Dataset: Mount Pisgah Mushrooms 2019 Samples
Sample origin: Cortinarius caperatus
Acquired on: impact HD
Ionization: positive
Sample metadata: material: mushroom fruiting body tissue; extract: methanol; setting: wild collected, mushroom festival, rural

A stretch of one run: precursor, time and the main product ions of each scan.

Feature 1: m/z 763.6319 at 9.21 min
m/z | 763.6306 | 761.6128 | 760.6075 | 719.4651 | 673.5315 | 621.4860 | 599.5036 | 575.5021 | 501.3942 | 500.3911 | 498.3753 | 236.1339 | 163.9874 | 120.9410
height | 100 | 42 | 91 | 24 | 47 | 44 | 26 | 36 | 20 | 64 | 63 | 29 | 57 | 21

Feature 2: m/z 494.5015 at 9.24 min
m/z | 494.5010 | 478.4786 | 477.4740 | 423.4250 | 408.4069 | 407.4013 | 406.3982
height | 31 | 12 | 34 | 6 | 6 | 32 | 100

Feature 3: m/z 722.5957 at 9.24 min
m/z | 722.5955 | 720.5803 | 720.4650 | 719.4626 | 622.4885 | 621.4854 | 600.5062 | 599.5040 | 460.3582 | 458.3449 | 366.2927 | 364.2756 | 130.0622 | 120.9409
height | 100 | 19 | 23 | 26 | 49 | 84 | 27 | 50 | 48 | 20 | 19 | 23 | 24 | 20

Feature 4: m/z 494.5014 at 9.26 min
m/z | 494.5011 | 478.4782 | 477.4743 | 423.4254 | 408.4068 | 407.4016 | 406.3983
height | 31 | 13 | 36 | 6 | 6 | 32 | 100

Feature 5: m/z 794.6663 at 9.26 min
m/z | 738.6185 | 737.6154 | 736.6110 | 498.3758 | 474.3756 | 184.0539
height | 14 | 52 | 100 | 6 | 15 | 8

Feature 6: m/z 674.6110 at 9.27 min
m/z | 674.6111 | 672.5938 | 536.4756 | 535.4700 | 384.3295 | 330.2881 | 329.2862 | 327.2705 | 302.2565 | 301.2531 | 287.2378 | 233.1925 | 232.1909 | 112.0858
height | 100 | 7 | 3 | 10 | 3 | 13 | 55 | 4 | 5 | 23 | 3 | 4 | 22 | 7

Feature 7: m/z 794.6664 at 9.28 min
m/z | 738.6200 | 737.6152 | 736.6116 | 611.4629 | 498.3755 | 475.3776 | 474.3751 | 184.0544
height | 15 | 52 | 100 | 5 | 6 | 5 | 17 | 21

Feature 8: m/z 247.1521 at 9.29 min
m/z | 238.2005 | 224.1856 | 210.1676 | 196.1521 | 182.1343 | 165.0920 | 148.0643 | 125.0660 | 124.0623 | 112.0855 | 107.0343 | 84.0523 | 72.0498
height | 9 | 10 | 7 | 6 | 6 | 12 | 23 | 6 | 100 | 8 | 7 | 4 | 8

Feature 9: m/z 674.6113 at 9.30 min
m/z | 674.6107 | 672.5934 | 575.5040 | 536.4766 | 535.4717 | 384.3342 | 330.2875 | 329.2858 | 302.2535 | 301.2527 | 233.1927 | 232.1901 | 184.0528 | 112.0855
height | 100 | 6 | 6 | 6 | 16 | 4 | 14 | 55 | 4 | 24 | 4 | 24 | 8 | 6

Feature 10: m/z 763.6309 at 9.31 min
m/z | 763.6312 | 761.6137 | 760.6077 | 719.4638 | 673.5299 | 621.4839 | 576.5062 | 575.5018 | 501.3950 | 500.3917 | 498.3760 | 236.1339 | 163.9874 | 120.9409
height | 100 | 31 | 64 | 16 | 28 | 32 | 20 | 42 | 17 | 64 | 51 | 29 | 41 | 17

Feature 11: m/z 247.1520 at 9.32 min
m/z | 238.2017 | 224.1842 | 210.1680 | 196.1525 | 182.1343 | 168.1174 | 165.0940 | 148.0641 | 125.0670 | 124.0612 | 112.0853 | 93.0423 | 84.0526 | 72.0495
height | 27 | 32 | 24 | 11 | 16 | 12 | 9 | 23 | 9 | 100 | 14 | 7 | 11 | 30

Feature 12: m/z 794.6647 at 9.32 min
m/z | 739.6169 | 738.6211 | 737.6141 | 736.6115 | 735.4631 | 611.4651 | 498.3776 | 474.3741 | 236.1347 | 185.0566 | 184.0540
height | 4 | 16 | 49 | 100 | 4 | 6 | 7 | 13 | 4 | 4 | 74

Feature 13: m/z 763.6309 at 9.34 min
m/z | 763.6295 | 761.6143 | 760.6055 | 673.5320 | 621.4865 | 599.5034 | 576.5034 | 575.5004 | 501.3963 | 500.3913 | 499.3792 | 498.3763 | 236.1333 | 163.9864
height | 100 | 33 | 72 | 36 | 28 | 16 | 31 | 62 | 18 | 64 | 19 | 60 | 26 | 34

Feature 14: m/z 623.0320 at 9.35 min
m/z | 623.0305 | 558.0136 | 541.0064 | 540.0041 | 477.9853 | 475.9898 | 455.9845 | 415.9670 | 413.9699 | 393.9657 | 351.9524 | 331.9442 | 289.9317 | 184.0544
height | 100 | 25 | 11 | 85 | 27 | 23 | 17 | 9 | 8 | 17 | 6 | 8 | 6 | 7

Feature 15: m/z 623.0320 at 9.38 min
m/z | 623.0316 | 558.0172 | 541.0068 | 540.0044 | 477.9841 | 475.9900 | 455.9814 | 415.9672 | 413.9694 | 393.9623 | 373.9561 | 351.9507 | 331.9413 | 289.9312
height | 100 | 27 | 9 | 80 | 25 | 17 | 12 | 12 | 8 | 12 | 4 | 7 | 7 | 6

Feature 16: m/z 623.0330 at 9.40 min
m/z | 623.0326 | 558.0149 | 541.0046 | 540.0037 | 477.9846 | 475.9901 | 457.9771 | 455.9843 | 415.9657 | 413.9694 | 393.9645 | 351.9538 | 331.9456 | 289.9328
height | 100 | 30 | 10 | 85 | 32 | 17 | 6 | 17 | 12 | 11 | 15 | 7 | 8 | 6

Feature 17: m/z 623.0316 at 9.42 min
m/z | 623.0306 | 558.0148 | 541.0087 | 540.0035 | 477.9858 | 475.9893 | 457.9788 | 455.9825 | 415.9653 | 413.9722 | 393.9647 | 351.9518 | 331.9428 | 289.9286
height | 100 | 32 | 8 | 92 | 32 | 21 | 6 | 17 | 13 | 13 | 20 | 10 | 9 | 7

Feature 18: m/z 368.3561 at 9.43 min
m/z | 368.3566 | 351.3288 | 338.2029 | 337.1937 | 320.1833 | 282.2608 | 281.2547 | 280.2509 | 192.9346 | 154.9238 | 136.9070 | 124.0617
height | 5 | 15 | 5 | 4 | 5 | 4 | 22 | 100 | 8 | 5 | 7 | 36

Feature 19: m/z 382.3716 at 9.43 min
m/z | 382.3739 | 365.3428 | 338.1924 | 331.2066 | 311.2961 | 295.2736 | 294.2672 | 86.0678 | 84.9294
height | 6 | 28 | 5 | 7 | 7 | 16 | 100 | 4 | 6

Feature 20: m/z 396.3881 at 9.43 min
m/z | 396.3829 | 380.3701 | 379.3588 | 337.2023 | 335.1826 | 319.1818 | 309.2852 | 308.2841 | 236.1369 | 228.9609 | 144.0787 | 115.9366 | 72.0492 | 69.0376
height | 17 | 6 | 22 | 8 | 7 | 6 | 18 | 100 | 6 | 5 | 6 | 8 | 6 | 7

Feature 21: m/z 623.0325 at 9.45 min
m/z | 623.0326 | 558.0148 | 541.0082 | 540.0054 | 477.9850 | 475.9907 | 457.9742 | 455.9829 | 415.9647 | 413.9706 | 393.9642 | 351.9532 | 331.9437 | 289.9325
height | 100 | 33 | 10 | 84 | 31 | 20 | 5 | 14 | 11 | 11 | 19 | 6 | 10 | 5

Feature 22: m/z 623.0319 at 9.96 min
m/z | 623.0319 | 558.0154 | 541.0076 | 540.0043 | 477.9851 | 475.9900 | 457.9788 | 455.9830 | 415.9658 | 413.9687 | 393.9645 | 351.9521 | 331.9438 | 289.9312
height | 100 | 29 | 10 | 84 | 34 | 20 | 5 | 17 | 11 | 13 | 21 | 8 | 10 | 5

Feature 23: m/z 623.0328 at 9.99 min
m/z | 623.0330 | 558.0157 | 541.0059 | 540.0045 | 477.9861 | 475.9891 | 457.9795 | 455.9838 | 415.9670 | 413.9713 | 393.9645 | 391.9674 | 351.9510 | 331.9445
height | 100 | 32 | 7 | 100 | 37 | 21 | 6 | 15 | 16 | 14 | 23 | 4 | 6 | 10

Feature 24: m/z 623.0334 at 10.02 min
m/z | 623.0334 | 558.0153 | 541.0086 | 540.0049 | 477.9881 | 475.9909 | 457.9770 | 455.9843 | 415.9667 | 413.9729 | 393.9644 | 351.9525 | 331.9441 | 289.9337
height | 100 | 29 | 10 | 82 | 35 | 20 | 5 | 14 | 11 | 12 | 17 | 8 | 8 | 7
